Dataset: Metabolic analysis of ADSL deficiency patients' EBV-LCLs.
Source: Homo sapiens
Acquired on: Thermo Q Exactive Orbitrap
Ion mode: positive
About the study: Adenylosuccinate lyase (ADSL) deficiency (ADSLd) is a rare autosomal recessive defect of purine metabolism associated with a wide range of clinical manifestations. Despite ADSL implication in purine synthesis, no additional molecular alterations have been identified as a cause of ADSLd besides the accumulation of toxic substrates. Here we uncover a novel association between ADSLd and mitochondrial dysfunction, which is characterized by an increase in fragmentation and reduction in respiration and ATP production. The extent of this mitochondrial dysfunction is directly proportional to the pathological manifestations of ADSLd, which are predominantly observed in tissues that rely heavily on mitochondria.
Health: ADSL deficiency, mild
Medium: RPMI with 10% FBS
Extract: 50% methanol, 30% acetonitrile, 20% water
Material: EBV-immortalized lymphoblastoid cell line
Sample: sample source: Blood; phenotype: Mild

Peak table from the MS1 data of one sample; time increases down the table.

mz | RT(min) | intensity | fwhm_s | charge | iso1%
254.175 | 21.21 | 8.2e4 | 37 | - | -
310.201 | 21.21 | 8.1e4 | 33 | - | -
98.984 | 21.23 | 5.4e5 | 9 | - | -
438.379 | 21.23 | 5.1e5 | 13 | 1 | 24
452.395 | 21.23 | 2.7e5 | 15 | 1 | 33
256.175 | 21.23 | 2.2e5 | 17 | - | -
380.337 | 21.23 | 2.1e5 | 14 | - | -
316.188 | 21.23 | 1.6e5 | 14 | - | -
267.159 | 21.23 | 1.3e5 | 61 | - | -
207.138 | 21.23 | 1.2e5 | 32 | - | -
223.133 | 21.23 | 1.1e5 | 51 | - | -
265.143 | 21.23 | 1.1e5 | 28 | - | -
220.133 | 21.23 | 1.0e5 | 27 | - | -
338.196 | 21.23 | 9.7e4 | 24 | - | -
330.217 | 21.23 | 9.4e4 | 18 | - | -
253.143 | 21.23 | 8.8e4 | 67 | - | -
124.076 | 21.23 | 8.6e4 | 203 | - | -
269.175 | 21.23 | 8.4e4 | 67 | - | -
212.081 | 21.23 | 8.3e4 | 32 | - | -
182.081 | 21.23 | 8.0e4 | 35 | - | -
394.353 | 21.25 | 5.2e5 | 15 | 1 | 24
313.191 | 21.25 | 1.2e5 | 19 | - | -
282.170 | 21.25 | 1.1e5 | 40 | - | -
240.159 | 21.25 | 9.3e4 | 55 | - | -
221.154 | 21.25 | 8.5e4 | 50 | - | -
344.035 | 21.27 | 5.2e5 | 234 | 1 | 12
197.117 | 21.27 | 2.7e5 | 46 | - | -
288.253 | 21.27 | 2.6e5 | 15 | - | -
336.311 | 21.27 | 1.7e5 | 12 | - | -
196.080 | 21.27 | 1.4e5 | 161 | - | -
233.154 | 21.27 | 1.1e5 | 27 | - | -
209.154 | 21.27 | 1.0e5 | 65 | - | -
209.117 | 21.27 | 9.6e4 | 69 | - | -
226.180 | 21.27 | 8.5e4 | 110 | - | -
240.171 | 21.27 | 8.3e4 | 24 | - | -
249.185 | 21.27 | 7.8e4 | 41 | - | -
408.368 | 21.29 | 3.1e5 | 14 | 1 | 26
251.164 | 21.29 | 1.9e5 | 47 | - | -
237.148 | 21.29 | 1.2e5 | 38 | - | -
174.076 | 21.29 | 1.2e5 | 86 | - | -
235.169 | 21.29 | 1.2e5 | 44 | - | -
268.191 | 21.29 | 8.9e4 | 42 | - | -
364.342 | 21.31 | 2.7e5 | 13 | - | -
237.196 | 21.31 | 1.8e5 | 37 | - | -
238.144 | 21.31 | 8.9e4 | 51 | - | -
307.190 | 21.31 | 8.5e4 | 40 | - | -
214.144 | 21.31 | 8.3e4 | 78 | - | -
350.326 | 21.34 | 3.9e5 | 14 | 1 | 27
238.180 | 21.34 | 9.2e4 | 41 | - | -
247.227 | 21.34 | 9.1e4 | 63 | - | -
209.165 | 21.34 | 9.1e4 | 19 | - | -
292.284 | 21.34 | 8.3e4 | 23 | - | -
165.091 | 21.34 | 8.0e4 | 45 | - | -
268.154 | 21.34 | 8.0e4 | 83 | - | -
205.086 | 21.36 | 1.3e5 | 35 | - | -
306.300 | 21.36 | 1.1e5 | 19 | - | -
224.164 | 21.36 | 1.0e5 | 38 | - | -
230.248 | 21.36 | 9.1e4 | 21 | - | -
304.212 | 21.36 | 8.1e4 | 178 | - | -
98.984 | 21.38 | 4.9e5 | 13 | - | -
301.141 | 21.38 | 1.3e5 | 19 | - | -
208.170 | 21.40 | 1.5e5 | 26 | - | -
139.050 | 21.40 | 1.4e5 | 23 | - | -
290.186 | 21.40 | 1.1e5 | 19 | - | -
250.119 | 21.40 | 8.8e4 | 18 | - | -
89.060 | 21.40 | 8.6e4 | 142 | - | -
138.091 | 21.40 | 8.0e4 | 121 | - | -
151.087 | 21.40 | 8.0e4 | 41 | - | -
181.122 | 21.42 | 1.7e5 | 45 | - | -
200.201 | 21.42 | 1.5e5 | 24 | - | -
85.051 | 21.42 | 1.3e5 | 115 | - | -
181.097 | 21.42 | 7.9e4 | 14 | - | -
279.159 | 21.44 | 9.0e5 | 42 | - | -
149.023 | 21.44 | 6.4e5 | 63 | - | -
99.067 | 21.44 | 1.0e5 | 76 | - | -
247.129 | 21.51 | 9.0e4 | 111 | - | -
247.180 | 21.53 | 9.2e4 | 17 | - | -
171.102 | 21.53 | 9.1e4 | 22 | - | -
139.123 | 21.57 | 1.1e5 | 46 | - | -
98.984 | 21.59 | 4.1e5 | 13 | - | -
192.138 | 21.59 | 9.4e4 | 23 | - | -
154.123 | 21.59 | 8.7e4 | 64 | - | -
198.149 | 21.59 | 8.1e4 | 12 | - | -
220.170 | 21.61 | 1.7e5 | 21 | - | -
139.050 | 21.61 | 1.5e5 | 27 | - | -
139.075 | 21.61 | 8.2e4 | 157 | - | -
289.253 | 21.72 | 7.9e4 | 17 | - | -
250.988 | 21.74 | 2.3e5 | 33 | - | -
181.170 | 21.78 | 1.8e5 | 18 | - | -
98.984 | 21.81 | 3.6e5 | 5 | - | -
187.999 | 21.81 | 1.5e5 | 144 | - | -
167.154 | 21.83 | 8.0e4 | 24 | - | -
288.290 | 21.85 | 1.0e5 | 37 | - | -
98.984 | 21.87 | 3.9e5 | 5 | - | -
129.127 | 21.89 | 8.9e4 | 366 | - | -
237.232 | 22.00 | 8.3e4 | 13 | - | -
151.033 | 22.10 | 9.7e5 | 31 | 1 | 7
98.983 | 22.13 | 3.3e5 | 5 | - | -
680.480 | 22.17 | 9.6e4 | 84 | - | -
414.850 | 22.27 | 8.1e4 | 122 | - | -
98.984 | 22.29 | 3.7e5 | 24 | - | -
139.050 | 22.49 | 1.3e5 | 28 | - | -
226.107 | 22.51 | 8.3e4 | 73 | - | -
98.984 | 22.55 | 3.7e5 | 15 | - | -
98.984 | 22.66 | 4.2e5 | 15 | - | -
292.908 | 22.66 | 9.1e4 | 133 | - | -
139.050 | 22.68 | 1.3e5 | 13 | - | -
139.050 | 22.78 | 1.2e5 | 5 | - | -
406.203 | 22.78 | 8.1e4 | 28 | - | -
98.984 | 22.87 | 3.3e5 | 6 | - | -
88.076 | 23.04 | 9.3e5 | 159 | - | -
315.300 | 23.10 | 8.6e4 | 40 | - | -
98.984 | 23.15 | 3.4e5 | 15 | - | -
214.253 | 23.15 | 1.2e5 | 66 | - | -
98.984 | 23.34 | 4.0e5 | 13 | - | -
139.050 | 23.34 | 1.3e5 | 38 | - | -
98.984 | 23.44 | 3.5e5 | 6 | - | -
98.984 | 23.65 | 3.8e5 | 22 | - | -
305.303 | 23.70 | 4.8e5 | 39 | - | -
332.331 | 23.70 | 1.1e5 | 47 | - | -
172.170 | 23.80 | 8.1e4 | 75 | - | -
98.984 | 23.99 | 3.4e5 | 11 | - | -
98.984 | 24.12 | 2.9e5 | 8 | - | -
98.984 | 24.37 | 3.4e5 | 13 | - | -
98.984 | 24.74 | 3.1e5 | 13 | - | -
